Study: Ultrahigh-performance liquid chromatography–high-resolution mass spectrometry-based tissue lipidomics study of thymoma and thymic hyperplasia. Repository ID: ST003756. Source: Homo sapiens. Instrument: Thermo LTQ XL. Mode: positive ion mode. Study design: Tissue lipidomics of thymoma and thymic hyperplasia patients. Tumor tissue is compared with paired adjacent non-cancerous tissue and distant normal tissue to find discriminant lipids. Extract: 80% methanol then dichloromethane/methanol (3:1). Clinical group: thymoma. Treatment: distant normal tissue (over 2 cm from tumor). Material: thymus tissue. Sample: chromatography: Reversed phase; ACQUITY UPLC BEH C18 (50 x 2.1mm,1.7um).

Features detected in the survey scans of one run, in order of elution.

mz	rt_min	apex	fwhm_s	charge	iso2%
826.593	4.50	4.7e4	8	-	-
798.562	4.52	2.1e4	10	1	-
796.545	4.53	1.2e4	8	1	-
462.145	4.59	6.8e4	9	1	10
429.404	4.61	7.9e4	69	1	-
138.054	4.61	1.2e4	64	-	-
742.536	4.61	8.8e3	12	1	-
804.551	4.62	2.0e4	12	1	36
145.169	4.64	7.7e4	22	-	-
827.660	4.64	7.9e3	20	-	-
436.341	4.66	9.8e4	72	-	-
116.143	4.66	3.6e4	163	-	-
758.531	4.68	5.3e4	8	1	5
698.496	4.70	1.3e4	11	1	-
670.465	4.70	7.2e3	8	1	-
717.551	4.71	1.4e4	12	1	-
900.556	4.71	8.0e3	8	1	-
171.149	4.73	4.3e4	249	-	-
144.101	4.73	1.7e4	62	-	-
782.530	4.73	1.3e4	9	1	-
804.537	4.73	8.6e3	5	-	-
842.587	4.75	9.8e3	11	1	-
121.122	4.77	9.2e4	11	-	-
766.536	4.77	9.6e3	11	-	-
385.345	4.79	1.4e4	8	1	-
810.596	4.79	8.9e3	14	1	-
843.655	4.79	7.1e3	12	1	-
516.424	4.80	5.8e4	11	1	-
437.344	4.80	1.8e4	67	-	-
804.609	4.82	1.3e4	9	1	20
802.579	4.82	1.1e4	13	1	-
854.567	4.84	2.0e4	8	1	18
825.645	4.86	3.0e4	12	1	7
774.563	4.87	8.3e4	9	1	4
174.160	4.87	8.2e4	52	-	-
195.122	4.87	1.6e4	48	-	-
139.122	4.87	1.2e4	10	-	-
548.517	4.89	6.3e4	6	1	6
876.556	4.93	1.9e4	11	1	16
121.122	4.95	9.4e4	11	-	-
826.594	4.95	7.3e4	14	1	-
745.503	4.96	8.4e3	9	1	-
196.788	4.96	7.4e3	9	-	-
116.106	4.98	1.4e4	36	-	-
654.565	5.00	1.2e4	7	1	-
447.381	5.00	7.3e3	9	-	-
678.505	5.02	2.9e4	10	1	9
574.532	5.02	2.4e4	9	1	7
758.530	5.04	2.2e4	13	1	9
799.629	5.04	8.3e3	10	1	-
652.549	5.09	3.1e4	9	1	-
680.580	5.09	2.1e4	13	1	9
584.559	5.09	9.0e3	7	-	-
846.597	5.11	8.2e3	9	1	-
771.519	5.12	1.3e4	9	1	-
196.784	5.12	7.4e3	13	-	-
776.579	5.14	8.8e4	15	1	8
723.538	5.14	1.0e4	7	1	-
132.101	5.16	9.9e4	12	-	-
754.536	5.18	6.4e4	10	1	7
704.520	5.18	6.0e4	11	1	8
678.565	5.18	2.0e4	10	1	-
822.642	5.20	9.0e3	24	1	-
788.541	5.21	1.5e4	9	1	-
784.546	5.21	9.3e3	14	1	-
845.671	5.21	8.7e3	21	1	-
594.483	5.23	8.9e3	11	1	-
118.086	5.34	1.0e5	5	-	-
726.529	5.34	8.5e4	6	1	6
820.603	5.34	1.4e4	16	-	-
829.612	5.34	7.2e3	29	-	-
698.497	5.36	5.3e4	7	1	6
123.055	5.36	4.8e4	329	-	-
369.351	5.39	5.4e4	4	1	-
795.562	5.39	3.1e4	12	1	10
1170.744	5.39	2.5e4	5	1	25
900.556	5.39	2.1e4	11	1	15
805.612	5.39	1.3e4	14	-	-
540.496	5.39	9.0e3	12	-	-
774.562	5.41	3.7e4	9	1	-
860.563	5.41	2.9e4	7	1	11
946.635	5.41	8.0e3	8	1	-
926.571	5.41	7.5e3	5	1	-
808.509	5.43	3.3e4	12	1	12
886.578	5.43	1.1e4	8	1	-
117.138	5.44	5.1e4	170	-	-
829.676	5.44	2.9e4	9	1	13
856.582	5.44	1.8e4	10	1	21
878.609	5.44	1.4e4	9	1	23
771.562	5.46	3.1e4	22	1	11
103.122	5.46	3.0e4	121	-	-
800.577	5.46	2.4e4	8	1	-
727.572	5.46	1.4e4	11	1	-
221.060	5.46	1.3e4	85	-	-
650.533	5.48	8.8e3	9	1	-
788.521	5.49	5.9e4	11	1	10
792.551	5.49	2.3e4	9	1	18
283.018	5.49	1.1e4	10	-	-
806.623	5.49	9.0e3	14	1	-
825.645	5.49	7.5e3	10	1	-
806.536	5.51	2.3e4	10	1	17
790.556	5.51	2.0e4	24	1	-
379.000	5.51	1.6e4	12	-	-
487.037	5.51	1.0e4	11	-	-
757.523	5.51	9.1e3	12	-	-
305.078	5.51	8.1e3	11	-	-
250.956	5.53	8.8e4	11	-	-
267.982	5.53	2.6e4	9	-	-
384.934	5.53	2.1e4	11	-	-
806.607	5.53	1.7e4	13	1	-
766.535	5.53	1.3e4	12	1	-
338.341	5.53	1.2e4	11	-	-
806.524	5.53	1.2e4	12	-	-
818.587	5.53	1.1e4	18	-	-
756.600	5.53	9.2e3	13	1	-
806.513	5.53	8.1e3	11	-	-
782.530	5.53	7.7e3	8	-	-
384.346	5.54	5.4e4	99	1	-
369.350	5.54	2.3e4	6	-	-
196.783	5.54	1.2e4	14	-	-
136.061	5.54	1.1e4	15	-	-
134.986	5.54	8.6e3	12	-	-
105.042	5.54	8.3e3	9	-	-
336.007	5.54	7.2e3	8	-	-
122.081	5.56	2.0e4	9	-	-
265.008	5.56	1.3e4	13	-	-
650.437	5.56	1.1e4	13	-	-
273.493	5.56	1.0e4	10	-	-
1194.814	5.56	9.2e3	5	1	-
223.148	5.56	8.8e3	21	-	-
778.535	5.56	8.5e3	7	1	-
494.564	5.56	7.4e3	9	-	-
834.524	5.56	7.2e3	17	-	-
356.939	5.56	7.1e3	12	-	-
150.112	5.57	8.1e3	33	-	-
804.595	5.57	7.7e3	16	-	-
799.630	5.57	7.4e3	10	1	-
584.559	5.59	2.8e4	9	1	-
756.588	5.59	2.1e4	12	1	-
757.536	5.59	1.3e4	12	-	-
196.785	5.59	1.3e4	18	-	-
785.549	5.59	1.0e4	12	-	-
807.603	5.59	9.9e3	11	-	-
807.548	5.59	9.1e3	11	-	-
198.670	5.59	8.6e3	15	-	-
918.600	5.59	7.6e3	9	1	-
116.143	5.62	4.1e4	107	-	-
738.505	5.62	3.6e4	8	1	-
922.635	5.62	2.1e4	8	1	-
198.672	5.62	7.7e3	21	-	-
784.546	5.64	2.1e4	13	-	-
783.558	5.64	1.4e4	8	-	-
174.160	5.66	8.7e4	97	-	-
145.169	5.66	8.5e4	41	-	-
703.573	5.66	4.6e4	10	1	10
324.216	5.66	3.2e4	35	-	-
760.546	5.66	9.5e3	17	-	-
904.584	5.69	4.3e4	19	1	10
826.541	5.71	1.6e4	7	1	-
842.587	5.71	1.3e4	9	1	-
369.351	5.72	5.5e4	8	1	-
836.563	5.72	2.5e4	9	1	-
466.532	5.72	8.0e3	7	1	-
599.501	5.72	7.6e3	8	1	-
931.606	5.72	7.5e3	16	-	-
859.529	5.74	9.7e3	9	1	-
929.493	5.74	9.1e3	10	1	-
881.511	5.74	8.8e3	9	1	-
430.407	5.76	1.3e4	59	-	-
692.520	5.76	1.2e4	10	1	-
721.584	5.77	7.0e4	8	1	7
930.603	5.79	1.4e4	16	-	-
688.489	5.79	8.1e3	20	-	-
556.564	5.79	7.6e3	10	1	-
538.480	5.81	7.5e3	7	-	-
100.288	5.82	3.0e4	10	-	-
103.111	5.82	2.2e4	126	-	-
196.784	5.82	1.0e4	10	-	-
898.535	5.82	7.4e3	10	1	-
783.600	5.84	1.1e4	12	1	-
100.399	5.84	1.0e4	7	-	-
804.548	5.86	1.2e4	9	1	-
734.495	5.87	1.6e4	15	1	-
782.514	5.87	8.6e3	12	1	-
782.506	5.87	8.3e3	9	1	-
718.536	5.91	2.2e4	12	1	11
540.512	5.91	9.6e3	10	1	-
782.643	5.91	8.1e3	9	-	-
714.505	5.92	5.9e4	8	1	6
784.509	5.92	1.4e4	12	1	-
824.576	5.92	1.2e4	9	1	-
768.551	5.94	3.4e4	10	1	8
715.572	5.94	1.9e4	10	1	-
826.593	5.94	1.8e4	10	1	-
881.591	5.94	1.3e4	9	1	-
196.781	5.94	1.0e4	14	-	-
540.550	5.97	2.1e4	8	1	-
540.518	5.97	1.2e4	11	1	-
540.555	5.97	9.0e3	11	1	-
541.550	5.97	7.6e3	5	-	-
